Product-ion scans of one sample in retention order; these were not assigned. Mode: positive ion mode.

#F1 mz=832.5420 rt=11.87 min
281.0583 = 7, 355.0737 = 8, 357.0717 = 8, 566.8351 = 11, 604.1398 = 16, 628.1227 = 27, 646.6796 = 14, 679.0291 = 12, 770.3553 = 8, 832.5357 = 100

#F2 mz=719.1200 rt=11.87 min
323.1654 = 9, 378.7675 = 11, 441.2443 = 7, 465.7526 = 6, 534.4179 = 8, 546.2895 = 8, 602.6475 = 7, 676.2669 = 8, 696.4602 = 7, 719.1278 = 100

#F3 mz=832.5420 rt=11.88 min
245.1860 = 15, 266.1727 = 12, 281.0468 = 10, 359.3039 = 12, 394.2989 = 13, 415.0353 = 19, 445.1274 = 17, 495.0074 = 21, 635.2336 = 10, 832.5542 = 100

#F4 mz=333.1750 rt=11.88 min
91.0549 = 79, 129.0669 = 53, 135.1210 = 82, 175.0618 = 65, 199.0231 = 46, 207.0646 = 100, 215.1855 = 49, 250.8766 = 38, 259.1198 = 37, 319.2487 = 41

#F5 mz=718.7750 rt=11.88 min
120.9883 = 16, 133.0883 = 20, 217.1458 = 13, 243.8176 = 23, 386.7470 = 14, 527.7974 = 15, 537.3228 = 19, 627.7556 = 18, 687.4208 = 14, 718.7797 = 100

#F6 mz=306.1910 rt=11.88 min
118.0875 = 26, 148.1853 = 23, 170.0977 = 23, 171.9133 = 24, 179.0896 = 21, 207.0756 = 23, 238.1698 = 53, 250.9664 = 22, 265.0209 = 55, 306.1907 = 100

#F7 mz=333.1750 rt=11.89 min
67.0576 = 49, 132.0533 = 100, 140.1101 = 49, 163.1417 = 67, 231.1117 = 75, 241.1233 = 61, 293.1386 = 84, 293.1886 = 55, 311.3014 = 53, 316.2202 = 53

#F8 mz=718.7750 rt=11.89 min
101.0577 = 8, 123.0438 = 8, 145.0805 = 8, 396.8465 = 10, 441.8775 = 11, 545.1796 = 8, 577.5167 = 22, 593.0565 = 8, 677.0760 = 14, 718.7742 = 100

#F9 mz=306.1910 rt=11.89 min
93.0745 = 77, 107.0868 = 52, 197.1342 = 52, 220.1123 = 81, 221.1298 = 100, 234.1340 = 71, 249.0817 = 79, 277.1017 = 58, 279.0974 = 54, 300.9100 = 67

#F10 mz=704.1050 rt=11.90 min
193.0544 = 6, 223.1464 = 17, 283.2588 = 7, 449.0364 = 6, 476.9633 = 7, 536.9946 = 11, 579.2158 = 6, 627.3541 = 8, 658.3746 = 9, 704.1138 = 100

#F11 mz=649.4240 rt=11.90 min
208.9200 = 45, 215.0824 = 100, 357.1866 = 27, 393.0158 = 57, 405.8437 = 22, 423.0523 = 45, 446.9860 = 23, 508.2901 = 22, 576.3981 = 35, 599.7100 = 22

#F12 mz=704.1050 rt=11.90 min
151.0855 = 60, 337.2467 = 46, 371.1025 = 46, 536.3471 = 50, 563.4984 = 100, 565.3267 = 42, 620.2001 = 44, 636.7358 = 46, 661.8989 = 69, 671.4620 = 58

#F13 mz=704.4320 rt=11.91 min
145.0900 = 62, 315.9478 = 33, 344.2024 = 36, 357.0763 = 33, 483.1848 = 38, 560.2959 = 59, 563.5136 = 100, 573.0170 = 33, 575.5492 = 33, 588.2968 = 32

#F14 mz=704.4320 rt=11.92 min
188.1021 = 63, 216.9087 = 78, 239.2425 = 90, 283.0389 = 65, 398.2912 = 78, 432.8342 = 60, 563.5240 = 100, 604.9960 = 90, 660.1199 = 60, 671.4539 = 63

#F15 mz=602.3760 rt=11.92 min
87.0467 = 69, 140.0742 = 55, 162.0230 = 39, 180.1111 = 100, 250.1770 = 51, 284.2406 = 53, 429.6975 = 38, 471.8485 = 66, 543.3572 = 66, 579.5558 = 41

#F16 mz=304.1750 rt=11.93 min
69.0697 = 30, 151.0347 = 35, 178.1565 = 43, 207.1162 = 53, 208.1145 = 29, 218.0723 = 44, 220.1362 = 30, 247.1158 = 100, 276.1455 = 35, 286.1066 = 41

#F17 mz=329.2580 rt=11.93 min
71.0854 = 92, 77.0080 = 51, 83.0861 = 94, 107.0515 = 63, 142.9518 = 63, 165.1086 = 51, 231.1602 = 51, 245.2210 = 100, 274.1713 = 53, 289.0370 = 78

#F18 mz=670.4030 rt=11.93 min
216.0631 = 35, 253.0489 = 33, 404.3196 = 56, 459.2690 = 41, 482.2147 = 100, 491.8744 = 37, 566.8303 = 56, 624.4487 = 72, 641.9153 = 44, 652.3763 = 35

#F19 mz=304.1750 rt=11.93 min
116.0513 = 20, 121.1043 = 19, 136.1175 = 20, 149.1440 = 23, 153.1381 = 27, 193.0715 = 25, 208.1108 = 32, 221.1259 = 33, 236.1436 = 39, 304.1795 = 100

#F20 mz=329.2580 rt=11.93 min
117.0719 = 58, 130.0702 = 50, 162.9030 = 52, 210.1351 = 68, 231.1075 = 58, 246.8901 = 100, 253.1917 = 52, 273.2272 = 52, 287.1965 = 62, 301.1856 = 68

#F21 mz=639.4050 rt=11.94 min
283.2562 = 84, 368.0472 = 73, 403.3058 = 73, 408.2430 = 58, 417.2633 = 87, 422.0351 = 47, 576.8605 = 73, 577.4304 = 78, 594.4359 = 100, 627.9188 = 56

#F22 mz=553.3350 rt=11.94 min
89.0648 = 96, 230.1507 = 50, 237.0762 = 50, 247.1447 = 79, 327.1979 = 100, 337.2265 = 57, 398.2302 = 52, 471.1966 = 52, 508.2705 = 62, 513.3381 = 98

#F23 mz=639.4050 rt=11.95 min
208.1328 = 23, 283.2582 = 53, 283.2727 = 100, 311.2989 = 34, 320.0919 = 42, 373.2152 = 22, 490.2473 = 25, 518.3092 = 31, 621.4497 = 27, 639.4028 = 28

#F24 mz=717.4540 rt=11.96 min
150.0987 = 43, 195.0074 = 55, 215.1435 = 49, 268.1314 = 51, 328.1953 = 100, 548.2957 = 51, 614.5208 = 68, 616.3624 = 52, 701.7656 = 81, 717.4562 = 71

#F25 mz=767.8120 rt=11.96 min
164.0767 = 6, 211.1517 = 6, 222.9096 = 6, 390.1336 = 6, 396.2667 = 12, 557.6528 = 8, 646.8465 = 7, 647.4856 = 7, 733.5500 = 6, 767.8206 = 100

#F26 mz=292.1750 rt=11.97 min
222.1420 = 53, 248.1470 = 33, 250.1044 = 32, 262.1291 = 41, 263.1704 = 46, 276.0835 = 37, 276.1052 = 57, 277.0972 = 100, 278.0865 = 40, 278.0980 = 39

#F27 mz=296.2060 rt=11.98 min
77.0416 = 38, 95.0852 = 26, 116.1062 = 22, 134.0988 = 22, 138.0355 = 31, 184.1192 = 43, 198.0437 = 24, 225.1326 = 30, 254.1491 = 25, 296.2054 = 100

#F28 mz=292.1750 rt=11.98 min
91.0610 = 80, 107.0913 = 70, 163.0416 = 56, 216.0366 = 64, 263.1325 = 60, 274.1360 = 60, 275.0872 = 95, 277.0872 = 100, 277.0984 = 88, 278.1045 = 89

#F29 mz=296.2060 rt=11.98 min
85.0725 = 49, 153.0319 = 74, 227.0950 = 38, 237.1887 = 87, 252.1797 = 66, 255.1143 = 35, 256.2576 = 44, 256.2659 = 34, 281.1134 = 47, 296.2057 = 100

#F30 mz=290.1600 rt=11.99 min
151.1305 = 26, 184.1187 = 16, 231.0095 = 24, 248.1477 = 22, 249.1610 = 16, 260.1438 = 24, 261.1360 = 36, 261.1535 = 100, 262.1574 = 78, 275.1688 = 17

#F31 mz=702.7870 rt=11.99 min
217.8632 = 100, 230.1513 = 22, 237.1626 = 23, 311.2013 = 23, 425.1744 = 22, 547.8568 = 23, 565.3739 = 22, 630.8331 = 22, 669.5420 = 39, 688.4435 = 24

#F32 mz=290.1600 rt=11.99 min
55.0559 = 11, 103.0157 = 15, 193.1096 = 11, 221.1247 = 11, 234.1263 = 20, 248.1531 = 19, 261.1433 = 20, 261.1576 = 100, 262.1596 = 38, 275.1637 = 11

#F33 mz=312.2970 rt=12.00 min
102.0950 = 5, 107.9688 = 8, 209.1226 = 5, 214.1033 = 5, 228.2343 = 100, 228.2460 = 19, 228.9327 = 4, 229.2348 = 13, 272.1071 = 5, 296.3286 = 4

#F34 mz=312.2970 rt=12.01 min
88.0828 = 17, 102.0942 = 15, 131.0883 = 9, 173.1021 = 6, 196.0402 = 7, 197.1263 = 15, 228.2246 = 26, 228.2391 = 100, 244.1219 = 7, 255.1151 = 27

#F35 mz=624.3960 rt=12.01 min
216.9247 = 100, 229.1522 = 48, 231.0683 = 56, 251.1782 = 51, 262.1109 = 48, 313.1974 = 71, 333.1971 = 86, 377.1808 = 51, 445.2659 = 43, 621.4173 = 67

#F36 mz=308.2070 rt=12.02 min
95.0460 = 71, 165.0935 = 55, 169.1056 = 55, 183.1192 = 100, 184.8913 = 53, 192.0735 = 73, 197.0890 = 73, 225.1570 = 76, 227.1042 = 59, 267.1368 = 82

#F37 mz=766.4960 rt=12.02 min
258.1569 = 11, 282.6936 = 13, 294.9479 = 16, 304.1697 = 10, 549.2185 = 10, 568.2973 = 10, 725.9407 = 15, 743.7916 = 10, 749.1600 = 10, 766.4990 = 100

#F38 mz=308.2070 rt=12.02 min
155.0919 = 24, 189.0070 = 26, 197.1441 = 100, 204.0247 = 38, 223.1372 = 42, 237.1472 = 37, 250.1528 = 42, 265.1790 = 37, 266.1455 = 27, 268.1236 = 34

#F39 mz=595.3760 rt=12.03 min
246.1591 = 63, 282.1698 = 54, 289.1299 = 54, 305.1831 = 57, 331.2826 = 93, 381.2341 = 57, 461.2717 = 65, 546.2150 = 100, 577.5411 = 54, 579.4013 = 67

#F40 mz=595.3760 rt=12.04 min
87.0675 = 100, 107.9673 = 69, 173.0874 = 95, 180.0937 = 74, 215.1519 = 98, 222.1481 = 93, 442.3307 = 81, 456.5054 = 93, 573.3367 = 64, 586.3876 = 64

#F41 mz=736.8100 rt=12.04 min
141.0712 = 75, 193.1204 = 71, 194.1138 = 100, 335.3055 = 79, 391.2705 = 71, 424.9002 = 71, 451.5328 = 100, 494.3380 = 82, 694.3525 = 75, 695.4662 = 71

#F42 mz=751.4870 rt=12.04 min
226.9583 = 37, 249.1571 = 47, 393.8368 = 100, 418.2521 = 44, 431.2690 = 36, 447.2816 = 36, 631.8834 = 34, 635.0172 = 34, 678.4142 = 34, 751.4790 = 62

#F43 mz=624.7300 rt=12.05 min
73.0308 = 100, 189.1549 = 55, 210.1581 = 45, 211.1690 = 51, 295.0983 = 45, 318.2350 = 60, 465.7894 = 60, 490.9012 = 47, 509.3033 = 60, 578.3679 = 55

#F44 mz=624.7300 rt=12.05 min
173.1455 = 72, 231.1618 = 77, 245.0840 = 72, 302.1963 = 77, 336.2010 = 77, 349.2360 = 62, 541.1310 = 79, 549.2060 = 100, 583.7701 = 90, 607.8481 = 87

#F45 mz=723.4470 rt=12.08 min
104.9488 = 8, 342.2073 = 8, 351.2275 = 9, 416.9468 = 8, 492.3124 = 23, 529.0687 = 9, 590.2707 = 11, 694.9807 = 9, 713.9693 = 10, 723.4483 = 100

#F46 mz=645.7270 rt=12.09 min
191.1277 = 46, 286.2217 = 22, 300.1403 = 31, 322.1111 = 22, 328.2282 = 67, 338.0643 = 39, 491.2709 = 24, 578.2932 = 26, 614.3170 = 36, 632.4279 = 100

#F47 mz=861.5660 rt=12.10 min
179.1478 = 10, 373.9794 = 6, 457.2787 = 10, 498.8767 = 9, 641.2245 = 8, 645.4006 = 7, 726.9540 = 10, 845.8842 = 6, 855.8791 = 6, 861.5626 = 100

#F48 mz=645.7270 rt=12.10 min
197.1610 = 21, 392.0943 = 8, 418.1961 = 22, 441.2785 = 7, 482.1838 = 7, 487.0700 = 7, 554.2437 = 10, 573.7550 = 12, 631.9874 = 8, 645.7313 = 100

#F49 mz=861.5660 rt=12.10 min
230.1585 = 5, 397.8764 = 6, 575.9183 = 5, 601.5511 = 6, 719.7233 = 5, 746.0802 = 11, 817.4967 = 6, 861.5759 = 100

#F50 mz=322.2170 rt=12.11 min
91.0505 = 53, 107.0823 = 40, 121.0985 = 40, 124.1244 = 47, 211.1616 = 65, 213.1152 = 42, 239.0791 = 88, 262.0881 = 43, 265.0236 = 42, 322.2163 = 100

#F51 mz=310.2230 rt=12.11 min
89.0301 = 46, 142.0788 = 46, 157.1019 = 63, 173.1116 = 54, 185.1448 = 61, 195.0683 = 65, 209.1711 = 56, 237.1529 = 98, 238.1613 = 85, 310.2253 = 100

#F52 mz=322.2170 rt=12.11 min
93.0330 = 69, 123.0996 = 56, 123.1195 = 51, 137.1219 = 52, 161.1324 = 49, 191.1113 = 100, 210.1332 = 59, 281.0641 = 74, 316.7031 = 67, 322.2150 = 56

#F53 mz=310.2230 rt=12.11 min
81.0695 = 41, 119.0893 = 43, 145.1113 = 64, 174.1309 = 75, 178.1300 = 35, 213.1637 = 81, 224.1419 = 47, 253.1809 = 49, 269.2582 = 100, 293.2233 = 38

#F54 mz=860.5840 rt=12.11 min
285.0267 = 5, 315.1837 = 5, 457.8976 = 4, 514.1445 = 5, 605.6511 = 5, 611.3966 = 6, 632.5629 = 5, 641.3507 = 6, 672.9450 = 5, 860.5849 = 100

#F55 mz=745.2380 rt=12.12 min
149.0178 = 4, 233.8129 = 4, 519.3391 = 11, 519.8809 = 3, 605.3157 = 4, 605.4818 = 13, 641.6478 = 4, 706.6625 = 4, 723.7787 = 13, 745.2416 = 100

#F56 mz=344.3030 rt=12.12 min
133.1017 = 9, 155.0431 = 12, 159.1227 = 21, 167.1223 = 10, 185.1294 = 15, 186.1361 = 11, 273.2579 = 11, 314.2115 = 15, 327.1774 = 12, 344.3023 = 100

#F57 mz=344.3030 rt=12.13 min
91.0576 = 64, 97.1013 = 68, 109.0652 = 59, 151.0573 = 77, 159.1082 = 64, 161.0852 = 66, 179.0865 = 100, 248.2076 = 59, 288.1145 = 70, 306.2124 = 68

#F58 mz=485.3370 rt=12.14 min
80.9733 = 39, 89.0585 = 43, 104.0770 = 43, 107.9685 = 77, 241.0595 = 43, 256.0277 = 59, 256.9890 = 45, 439.2834 = 100, 440.2886 = 75, 444.2177 = 74

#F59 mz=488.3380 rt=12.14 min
158.9722 = 55, 201.0600 = 41, 250.0499 = 41, 255.0719 = 100, 288.1761 = 43, 389.2814 = 49, 447.3940 = 67, 449.3478 = 43, 459.7326 = 49, 480.2484 = 49

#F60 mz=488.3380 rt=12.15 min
175.1211 = 33, 219.1453 = 83, 231.0958 = 24, 259.1273 = 30, 302.0797 = 32, 321.1206 = 30, 406.2425 = 36, 447.2003 = 25, 447.2973 = 100, 447.3239 = 94

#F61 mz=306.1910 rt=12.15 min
135.0429 = 38, 165.0272 = 36, 222.1207 = 59, 248.1581 = 64, 250.1546 = 100, 262.1229 = 45, 277.1742 = 58, 277.1853 = 36, 279.1738 = 58, 306.1934 = 41

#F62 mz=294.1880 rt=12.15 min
81.0724 = 43, 88.0269 = 52, 135.0814 = 70, 136.0522 = 54, 137.0560 = 61, 172.0953 = 68, 223.1450 = 100, 236.1486 = 62, 239.0930 = 57, 294.1873 = 54

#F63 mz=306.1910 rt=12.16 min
121.1061 = 63, 149.0833 = 61, 207.1463 = 66, 233.1175 = 59, 248.1454 = 73, 262.1246 = 51, 264.1790 = 88, 265.1762 = 68, 277.1727 = 100, 278.0952 = 73

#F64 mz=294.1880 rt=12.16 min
106.0842 = 36, 127.0404 = 39, 134.0782 = 64, 139.0012 = 41, 202.0567 = 78, 207.0447 = 91, 222.1341 = 61, 223.1548 = 100, 224.1469 = 58, 278.1766 = 41

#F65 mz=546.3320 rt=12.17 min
172.1075 = 42, 185.0869 = 42, 219.1045 = 44, 281.0741 = 75, 291.1944 = 93, 346.9409 = 100, 373.2348 = 42, 394.2245 = 96, 464.1894 = 95, 486.3956 = 47

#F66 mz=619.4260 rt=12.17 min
300.2499 = 7, 333.2810 = 9, 341.1393 = 7, 525.3652 = 10, 535.4690 = 7, 561.4009 = 7, 579.3602 = 16, 585.8821 = 7, 597.3421 = 11, 619.4316 = 100

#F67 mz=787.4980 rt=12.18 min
184.0766 = 6, 340.2427 = 8, 470.8801 = 6, 493.1331 = 6, 628.9155 = 14, 715.9930 = 11, 728.5068 = 8, 753.4731 = 7, 768.1575 = 9, 787.4921 = 100

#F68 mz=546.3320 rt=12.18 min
131.0802 = 59, 166.1587 = 59, 205.0784 = 100, 251.1217 = 59, 252.1418 = 50, 293.1875 = 50, 347.1237 = 52, 431.2278 = 50, 517.8290 = 52, 528.3098 = 59

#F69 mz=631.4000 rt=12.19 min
266.9989 = 11, 269.1461 = 6, 388.2664 = 5, 397.4901 = 18, 466.2634 = 5, 508.8842 = 9, 520.2241 = 12, 550.9976 = 5, 612.3736 = 5, 631.3978 = 100

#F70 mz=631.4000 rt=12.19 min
137.0974 = 10, 142.0909 = 12, 223.0778 = 16, 353.2011 = 14, 365.1380 = 24, 532.6391 = 18, 549.3522 = 11, 559.4213 = 11, 590.2121 = 14, 631.3954 = 100

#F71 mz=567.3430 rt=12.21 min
200.2070 = 28, 245.1101 = 29, 249.1102 = 29, 267.1328 = 40, 277.1833 = 47, 296.9964 = 47, 350.3428 = 100, 381.1566 = 49, 427.1093 = 28, 443.8021 = 28

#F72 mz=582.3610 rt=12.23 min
175.1045 = 41, 186.1185 = 41, 269.2485 = 53, 283.2714 = 67, 417.1393 = 51, 469.2591 = 38, 495.2297 = 100, 496.2454 = 93, 508.0924 = 45, 525.8026 = 71

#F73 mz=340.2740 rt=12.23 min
95.0884 = 55, 127.0394 = 55, 155.0869 = 77, 189.0544 = 70, 211.1417 = 100, 212.1445 = 83, 213.0812 = 70, 242.1874 = 53, 322.2502 = 81, 322.8833 = 91

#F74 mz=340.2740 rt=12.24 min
131.9389 = 53, 179.1852 = 92, 191.1097 = 57, 215.1853 = 55, 255.0999 = 72, 295.0712 = 68, 299.1870 = 60, 299.2298 = 83, 322.1855 = 70, 340.2730 = 100

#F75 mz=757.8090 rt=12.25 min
385.3724 = 8, 419.2385 = 7, 422.2679 = 9, 473.2758 = 11, 474.3369 = 7, 678.3182 = 8, 700.4362 = 8, 701.3872 = 6, 738.4595 = 8, 757.8160 = 100

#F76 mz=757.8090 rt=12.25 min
159.1413 = 6, 167.1178 = 5, 184.0750 = 12, 257.2485 = 5, 397.2270 = 5, 483.3827 = 28, 510.1161 = 6, 613.4015 = 5, 690.4032 = 7, 757.8130 = 100

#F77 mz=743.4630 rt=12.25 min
139.1084 = 37, 195.0022 = 42, 195.0110 = 100, 335.9912 = 76, 382.2164 = 34, 390.1355 = 58, 427.2513 = 42, 441.0039 = 41, 547.9724 = 34, 710.1202 = 31

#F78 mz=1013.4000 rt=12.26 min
773.7620 = 1, 783.4673 = 1, 790.4150 = 1, 800.0331 = 1, 851.4531 = 1, 853.0817 = 1, 877.2380 = 1, 938.3442 = 1, 976.8729 = 2, 1013.3878 = 100

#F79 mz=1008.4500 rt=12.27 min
135.0855 = 11, 295.1319 = 23, 295.1468 = 11, 327.0431 = 12, 586.3995 = 20, 803.3309 = 100, 804.3150 = 45, 898.4073 = 12, 907.3172 = 21, 1008.4565 = 84

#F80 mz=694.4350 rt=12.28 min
149.1357 = 9, 311.2961 = 13, 329.1247 = 8, 389.2426 = 7, 479.3977 = 6, 533.3688 = 8, 590.4604 = 6, 631.8648 = 9, 686.4141 = 6, 694.4405 = 100

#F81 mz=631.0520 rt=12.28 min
186.1250 = 22, 238.1316 = 26, 301.1333 = 26, 317.1317 = 100, 330.7614 = 26, 404.2567 = 41, 491.3206 = 19, 516.3168 = 37, 528.5370 = 43, 591.0939 = 20

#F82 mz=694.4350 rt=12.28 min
249.1811 = 100, 309.2913 = 41, 347.1319 = 55, 433.8718 = 43, 472.0095 = 45, 612.9888 = 73, 654.4390 = 45, 659.3818 = 54, 677.4009 = 45, 677.4752 = 70

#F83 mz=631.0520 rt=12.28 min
186.1246 = 11, 191.1205 = 10, 234.1389 = 10, 306.1564 = 10, 335.2992 = 9, 487.3382 = 16, 499.6744 = 9, 550.3511 = 10, 619.7906 = 11, 631.0605 = 100

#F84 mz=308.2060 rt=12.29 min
99.0496 = 43, 111.0424 = 35, 143.0964 = 62, 145.1014 = 46, 155.0842 = 37, 210.1243 = 43, 212.0506 = 37, 220.1246 = 42, 225.1479 = 35, 279.2030 = 100

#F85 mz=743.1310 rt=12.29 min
115.1210 = 7, 133.0858 = 7, 153.1692 = 14, 536.3514 = 7, 555.0717 = 10, 615.3035 = 8, 636.0439 = 8, 648.5211 = 8, 727.5551 = 19, 743.1404 = 100

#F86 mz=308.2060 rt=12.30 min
107.9697 = 60, 125.1002 = 100, 170.1044 = 60, 196.1158 = 60, 197.1242 = 48, 210.0903 = 83, 210.1270 = 57, 224.1411 = 70, 252.1732 = 75, 279.1970 = 67

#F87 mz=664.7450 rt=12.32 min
173.0513 = 65, 192.1161 = 71, 270.1314 = 100, 336.2548 = 71, 338.1417 = 65, 367.2723 = 100, 459.7826 = 71, 605.3566 = 65, 609.2513 = 76, 648.4524 = 74

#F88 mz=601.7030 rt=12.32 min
215.1455 = 29, 266.1446 = 29, 266.1769 = 37, 303.1958 = 99, 375.3009 = 30, 407.0045 = 36, 440.7856 = 47, 555.3646 = 39, 565.3614 = 31, 565.5251 = 100

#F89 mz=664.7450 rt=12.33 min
257.1004 = 57, 270.2396 = 52, 387.2532 = 52, 443.2480 = 50, 552.3312 = 100, 582.9755 = 100, 602.3596 = 80, 611.7066 = 57, 619.1037 = 63, 637.9297 = 89

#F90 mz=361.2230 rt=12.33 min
147.1107 = 75, 175.0541 = 73, 176.0638 = 76, 189.0703 = 63, 203.1013 = 69, 270.1915 = 68, 287.1859 = 100, 299.1135 = 59, 303.2754 = 75, 344.2507 = 66

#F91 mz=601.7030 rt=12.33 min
133.0864 = 23, 266.1693 = 40, 312.3000 = 24, 324.2729 = 25, 384.8419 = 23, 459.3366 = 43, 561.4009 = 31, 585.2708 = 25, 592.3385 = 27, 601.7090 = 100

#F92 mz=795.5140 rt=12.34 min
140.0715 = 4, 154.1115 = 5, 373.2202 = 6, 393.2410 = 4, 399.9228 = 4, 616.4818 = 4, 667.1052 = 6, 727.3926 = 5, 768.4974 = 5, 795.5217 = 100

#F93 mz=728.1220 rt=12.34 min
196.8619 = 13, 287.0818 = 16, 349.1635 = 13, 398.9456 = 18, 466.2170 = 17, 502.2892 = 13, 560.2953 = 16, 586.3383 = 18, 619.7523 = 14, 728.1120 = 100

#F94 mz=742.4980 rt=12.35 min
205.0575 = 48, 365.7295 = 55, 397.2455 = 50, 431.2061 = 98, 486.9365 = 45, 539.2806 = 48, 571.4894 = 46, 664.2777 = 50, 702.3406 = 59, 733.2640 = 100

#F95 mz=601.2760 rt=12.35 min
59.0492 = 11, 117.0903 = 11, 266.1668 = 100, 267.0580 = 12, 399.2809 = 51, 488.9685 = 11, 528.3663 = 12, 555.3334 = 12, 556.4805 = 19, 584.3987 = 11

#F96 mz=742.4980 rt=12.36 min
271.0201 = 1, 289.0701 = 1, 313.1771 = 1, 329.1863 = 1, 525.2670 = 1, 606.3766 = 1, 697.4504 = 1, 713.5115 = 6, 733.2319 = 2, 742.5088 = 100

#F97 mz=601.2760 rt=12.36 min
118.9703 = 22, 133.0833 = 27, 143.1042 = 27, 254.9417 = 25, 266.1746 = 100, 267.1741 = 31, 358.3258 = 61, 391.0441 = 26, 440.9469 = 22, 489.2852 = 33

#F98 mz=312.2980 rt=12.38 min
81.0752 = 48, 116.1074 = 52, 128.1440 = 43, 135.1190 = 91, 166.1611 = 37, 183.1179 = 38, 200.1423 = 100, 211.0449 = 69, 231.1763 = 40, 296.0611 = 48

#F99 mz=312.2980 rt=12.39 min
102.0956 = 55, 156.0935 = 80, 172.1842 = 50, 188.0879 = 38, 198.1333 = 36, 199.1401 = 42, 200.1516 = 42, 203.2389 = 100, 226.1588 = 45, 243.1877 = 62

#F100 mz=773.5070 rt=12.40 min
252.1293 = 9, 281.0537 = 10, 323.2860 = 8, 575.3256 = 8, 612.5315 = 16, 689.2207 = 10, 696.3902 = 10, 729.3453 = 15, 737.0286 = 9, 773.5127 = 100

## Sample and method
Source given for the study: cover crops
Preparation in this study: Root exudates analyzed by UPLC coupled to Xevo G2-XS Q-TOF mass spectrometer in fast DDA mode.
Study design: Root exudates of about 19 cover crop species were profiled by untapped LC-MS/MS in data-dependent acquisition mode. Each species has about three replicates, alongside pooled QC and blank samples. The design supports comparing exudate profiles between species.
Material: root exudate
Data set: CoverCrop RootExudates LCMS/MS DDA
